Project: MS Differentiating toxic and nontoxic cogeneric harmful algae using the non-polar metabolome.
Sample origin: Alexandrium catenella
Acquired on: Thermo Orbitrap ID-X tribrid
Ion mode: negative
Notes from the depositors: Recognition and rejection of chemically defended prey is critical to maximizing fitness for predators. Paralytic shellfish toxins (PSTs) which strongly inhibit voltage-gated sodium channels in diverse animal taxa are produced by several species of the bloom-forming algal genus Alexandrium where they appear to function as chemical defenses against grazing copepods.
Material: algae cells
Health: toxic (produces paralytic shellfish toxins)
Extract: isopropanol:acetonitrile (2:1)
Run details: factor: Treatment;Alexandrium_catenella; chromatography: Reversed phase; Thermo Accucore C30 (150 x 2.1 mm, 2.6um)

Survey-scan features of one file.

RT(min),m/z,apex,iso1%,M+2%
3.53,749.517,1.6e5,-,-
3.53,231.932,1.4e5,-,-
3.53,170.833,1.2e5,-,-
3.53,754.548,8.1e4,-,-
3.54,197.808,3.9e5,-,-
3.54,743.511,3.4e5,71,-
3.54,891.530,3.1e5,68,-
3.54,195.811,2.6e5,-,-
3.54,819.527,2.5e5,69,-
3.54,966.668,1.8e5,63,-
3.54,1842.134,1.3e5,93,-
3.54,852.567,1.3e5,-,-
3.54,1596.095,1.2e5,-,-
3.54,774.529,1.2e5,-,-
3.54,739.500,1.0e5,-,-
3.54,797.463,9.8e4,-,-
3.54,1191.773,8.9e4,92,-
3.54,1557.989,8.7e4,-,-
3.54,577.031,7.5e4,-,-
3.55,811.464,3.7e5,-,-
3.55,673.456,3.1e5,42,-
3.55,1003.564,2.5e5,-,-
3.55,590.445,2.3e5,-,-
3.55,851.564,1.5e5,-,-
3.55,839.496,1.4e5,-,-
3.55,549.433,1.3e5,-,-
3.55,975.533,1.1e5,-,-
3.55,737.405,8.6e4,-,-
3.55,555.007,7.8e4,-,-
3.56,467.422,2.8e5,31,-
3.56,1625.101,2.5e5,83,-
3.56,204.989,1.2e5,-,-
3.56,666.495,1.1e5,58,-
3.56,1726.138,9.6e4,76,-
3.56,873.547,7.0e4,-,-
3.57,869.542,2.6e5,46,-
3.57,933.539,1.3e5,53,-
3.57,1011.661,9.5e4,-,-
3.57,1495.059,7.8e4,-,-
3.57,874.536,3.0e5,62,-
3.57,972.604,2.9e5,66,20
3.57,639.438,1.9e5,-,-
3.57,701.500,1.5e5,-,-
3.57,1075.641,1.3e5,43,-
3.57,1189.636,1.2e5,71,-
3.57,1981.268,1.2e5,145,89
3.57,276.992,8.8e4,-,-
3.57,650.500,7.9e4,-,-
3.58,1634.192,2.4e5,106,62
3.58,1764.234,1.5e5,108,77
3.58,985.602,1.0e5,-,-
3.59,766.524,2.3e5,34,-
3.59,894.587,1.4e5,63,45
3.59,1010.658,1.1e5,-,-
3.59,1497.098,8.5e4,82,-
3.59,1851.225,8.3e4,123,-
3.60,1504.150,1.2e5,77,-
3.60,764.545,7.7e4,-,-
3.60,970.611,7.6e4,63,-
3.60,449.023,7.2e4,-,-
3.61,842.561,2.0e5,65,-
3.61,1741.138,1.1e5,98,74
3.62,905.544,1.3e5,-,-
3.62,930.632,1.3e5,55,-
3.62,702.503,7.4e4,-,-
3.62,1611.095,7.2e4,151,-
3.63,817.514,2.4e5,41,-
3.63,949.506,2.1e5,64,-
3.63,999.498,1.5e5,77,-
3.63,727.516,1.5e5,69,-
3.63,985.505,1.2e5,-,-
3.63,1526.135,8.7e4,116,54
3.63,1061.535,8.4e4,53,-
3.63,1656.178,8.2e4,102,-
3.63,368.999,7.4e4,-,-
3.64,837.498,3.2e5,46,-
3.64,1633.079,1.5e5,93,47
3.64,949.534,1.1e5,71,-
3.64,538.349,1.0e5,-,-
3.64,759.482,8.5e4,-,-
3.64,250.995,7.7e4,-,-
3.65,804.584,1.8e5,-,-
3.65,1548.119,1.3e5,107,54
3.65,813.548,1.2e5,57,-
3.65,806.542,8.0e4,-,-
3.65,906.547,7.1e4,-,-
3.66,1359.843,8.4e4,-,-
3.66,539.345,8.3e4,-,-
3.66,853.569,8.0e4,-,-
3.67,833.554,3.3e5,41,-
3.67,660.461,2.6e5,41,-
3.67,777.489,2.2e5,53,-
3.67,664.516,2.0e5,44,-
3.67,826.533,1.7e5,47,-
3.67,662.500,1.3e5,46,-
3.67,433.263,1.2e5,-,-
3.67,702.471,1.2e5,-,-
3.67,505.011,9.8e4,-,-
3.67,923.097,9.1e4,-,-
3.67,732.503,7.2e4,68,-
3.68,835.569,3.8e5,47,-
3.68,709.501,3.6e5,48,-
3.68,795.527,1.3e5,-,-
3.68,696.542,1.3e5,57,-
3.68,907.535,9.1e4,68,-
3.68,823.478,8.9e4,-,-
3.69,849.585,4.0e5,65,16
3.69,931.523,3.7e5,55,-
3.69,723.465,2.6e5,63,-
3.69,1327.690,9.7e4,-,-
3.69,468.426,9.7e4,-,-
3.69,320.998,9.5e4,-,-
3.69,663.503,9.2e4,-,-
3.69,465.018,9.0e4,-,-
3.69,683.485,8.1e4,-,-
3.69,917.545,7.4e4,-,-
3.69,593.082,7.1e4,-,-
3.69,367.264,4.2e5,19,-
3.69,844.595,3.0e5,-,-
3.69,811.498,2.2e5,54,-
3.69,562.447,1.4e5,-,-
3.69,897.589,1.4e5,71,-
3.69,435.007,7.4e4,-,-
3.70,455.422,2.7e5,27,-
3.70,345.104,2.3e5,-,-
3.70,770.498,2.3e5,40,-
3.70,913.498,2.1e5,77,-
3.70,847.569,1.8e5,55,-
3.70,159.975,1.5e5,-,-
3.70,794.542,1.2e5,52,-
3.70,720.448,1.0e5,-,-
3.70,513.465,1.0e5,-,-
3.70,716.487,9.7e4,-,-
3.70,1093.303,9.0e4,-,-
3.70,1361.919,8.8e4,-,-
3.70,244.986,8.1e4,-,-
3.70,273.017,7.6e4,-,-
3.70,653.511,7.5e4,-,-
3.70,1065.581,7.4e4,-,-
3.70,874.523,7.2e4,-,-
3.71,746.469,4.4e5,-,-
3.71,299.099,4.2e5,-,-
3.71,693.429,2.6e5,48,27
3.71,815.453,2.6e5,40,-
3.71,293.176,2.6e5,-,-
3.71,958.611,2.2e5,52,-
3.71,806.498,2.0e5,44,-
3.71,1239.652,1.8e5,61,-
3.71,582.473,1.6e5,46,-
3.71,887.562,9.7e4,-,-
3.71,326.988,8.7e4,-,-
3.71,616.461,8.4e4,-,-
3.71,401.005,8.3e4,-,-
3.71,479.090,8.1e4,-,-
3.71,513.036,7.0e4,-,-
3.72,746.506,2.9e5,39,-
3.72,259.002,1.5e5,-,-
3.72,902.637,1.3e5,49,-
3.72,686.477,1.0e5,-,-
3.72,268.986,8.6e4,-,-
3.72,863.600,7.9e4,-,-
3.72,613.029,7.7e4,-,-
3.72,695.032,7.1e4,124,-
3.72,336.993,7.1e4,-,-
3.73,841.547,1.5e5,51,-
3.73,341.004,1.4e5,-,-
3.73,715.499,1.3e5,-,-
3.73,821.482,1.1e5,53,-
3.73,423.007,1.1e5,-,-
3.73,226.995,8.2e4,-,-
3.73,903.596,7.8e4,-,-
3.73,991.604,7.4e4,-,-
3.73,626.482,7.3e4,-,-
3.73,696.451,7.0e4,-,-
3.74,880.598,2.3e5,-,-
3.74,842.579,1.5e5,52,-
3.74,861.498,1.3e5,52,-
3.74,787.470,8.1e4,-,-
3.74,877.580,8.0e4,-,-
3.74,529.031,7.1e4,-,-
3.75,1009.611,2.7e5,51,-
3.75,670.482,9.8e4,-,-
3.75,969.687,8.3e4,-,-
3.75,497.025,7.9e4,-,-
3.75,651.026,7.1e4,-,-
3.75,351.008,7.1e4,-,-
3.76,719.483,4.2e5,38,-
3.76,1071.633,4.0e5,63,21
3.76,751.421,3.5e5,62,-
3.76,887.514,2.4e5,46,-
3.76,815.532,2.3e5,65,85
3.76,933.504,1.1e5,-,-
3.76,173.436,9.2e4,-,-
3.76,715.039,7.0e4,-,-
3.77,811.479,3.2e5,59,-
3.77,1303.999,2.7e5,73,35
3.77,1566.093,2.2e5,76,50
3.77,748.498,2.0e5,43,-
3.77,794.488,2.0e5,-,-
3.77,635.453,1.8e5,36,-
